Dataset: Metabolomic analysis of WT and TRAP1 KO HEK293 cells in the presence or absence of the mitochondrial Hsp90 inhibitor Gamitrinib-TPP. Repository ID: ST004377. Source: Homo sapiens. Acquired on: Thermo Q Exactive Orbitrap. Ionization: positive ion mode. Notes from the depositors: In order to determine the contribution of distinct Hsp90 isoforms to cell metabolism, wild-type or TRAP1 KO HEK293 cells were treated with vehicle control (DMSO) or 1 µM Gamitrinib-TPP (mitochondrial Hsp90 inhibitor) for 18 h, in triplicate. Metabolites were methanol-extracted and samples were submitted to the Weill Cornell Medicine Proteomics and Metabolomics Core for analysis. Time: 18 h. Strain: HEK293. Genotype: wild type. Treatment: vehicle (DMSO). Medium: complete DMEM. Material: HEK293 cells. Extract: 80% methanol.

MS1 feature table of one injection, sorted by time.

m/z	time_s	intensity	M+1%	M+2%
432.280	147	1.7e5	21	-
193.144	147	5.6e4	-	-
434.339	147	3.1e4	-	-
290.269	147	2.8e4	-	-
472.275	147	2.3e4	-	-
215.125	147	1.9e4	-	-
230.248	148	1.6e5	17	-
308.207	148	3.0e4	-	-
540.832	148	2.3e4	-	-
290.142	148	2.2e4	-	-
522.356	150	3.7e4	24	-
117.102	150	2.2e4	-	-
388.254	151	2.0e5	19	-
412.254	151	3.5e4	-	-
232.137	151	2.9e4	-	-
160.097	151	2.0e4	-	-
198.128	152	1.8e4	-	-
344.228	154	2.6e5	16	-
368.228	154	8.0e4	21	-
496.340	154	4.5e4	29	-
332.331	154	4.3e4	-	-
327.201	155	2.5e4	-	-
494.324	155	2.2e4	-	-
218.121	156	2.4e4	-	-
300.202	158	2.2e5	14	-
283.175	158	7.6e4	12	-
324.202	159	9.5e4	15	-
186.113	159	4.6e4	-	-
265.129	159	2.1e4	-	-
196.097	159	2.1e4	-	-
329.157	159	1.8e4	-	-
272.131	160	1.5e5	17	-
343.295	163	8.2e4	21	-
239.149	164	2.5e5	12	-
100.076	164	2.4e5	-	-
256.175	164	2.1e5	10	-
304.300	164	5.3e4	29	-
354.212	164	2.7e4	-	-
261.131	164	2.7e4	-	-
114.087	166	4.5e4	-	-
284.331	166	1.8e4	-	-
331.205	167	5.4e4	23	-
174.149	167	2.9e4	-	-
96.922	167	2.8e4	-	-
144.048	168	5.2e4	-	-
96.081	168	3.5e4	-	-
79.054	168	2.9e4	-	-
380.869	168	1.7e4	-	-
204.105	170	7.5e4	-	-
235.098	170	2.5e4	-	-
142.061	170	2.4e4	-	-
310.186	171	5.9e4	-	-
517.331	171	3.0e4	37	-
280.175	171	1.8e4	-	-
114.087	172	9.5e4	-	-
212.149	172	9.2e4	-	-
217.105	172	8.1e4	-	-
265.112	172	5.1e4	-	-
239.079	174	2.1e4	-	-
294.110	174	1.8e4	-	-
198.053	175	2.5e5	7	-
244.035	175	5.7e4	-	-
203.008	175	3.1e4	-	-
172.097	176	6.6e4	-	-
353.048	178	3.9e4	-	-
182.081	178	2.0e4	-	-
150.055	179	2.8e4	-	-
279.170	182	3.8e4	-	-
266.160	182	3.5e4	-	-
271.115	182	2.9e4	-	-
249.134	183	3.5e4	-	-
134.081	184	6.1e4	-	-
218.139	184	5.5e4	-	-
121.974	184	2.0e4	-	-
244.191	186	2.6e5	13	-
168.123	186	2.4e5	-	-
173.079	186	2.3e5	-	-
226.180	186	1.4e5	-	-
190.090	186	8.9e4	-	-
266.173	186	8.9e4	-	-
245.186	186	7.3e4	-	-
133.086	186	2.7e4	-	-
213.052	186	2.4e4	-	-
225.135	187	7.8e4	-	-
188.093	187	3.4e4	-	-
288.217	187	3.0e4	-	-
450.321	188	3.3e4	-	-
153.063	188	2.5e4	-	-
175.034	190	1.6e5	-	-
125.084	190	3.5e4	-	-
230.175	190	3.3e4	-	-
212.165	190	2.3e4	-	-
124.092	190	1.9e4	-	-
206.139	190	1.8e4	-	-
199.991	191	9.4e4	-	-
158.964	191	5.6e4	-	-
248.170	191	4.0e4	-	-
241.017	191	2.6e4	-	-
100.112	192	7.8e4	-	-
153.052	192	1.8e4	-	-
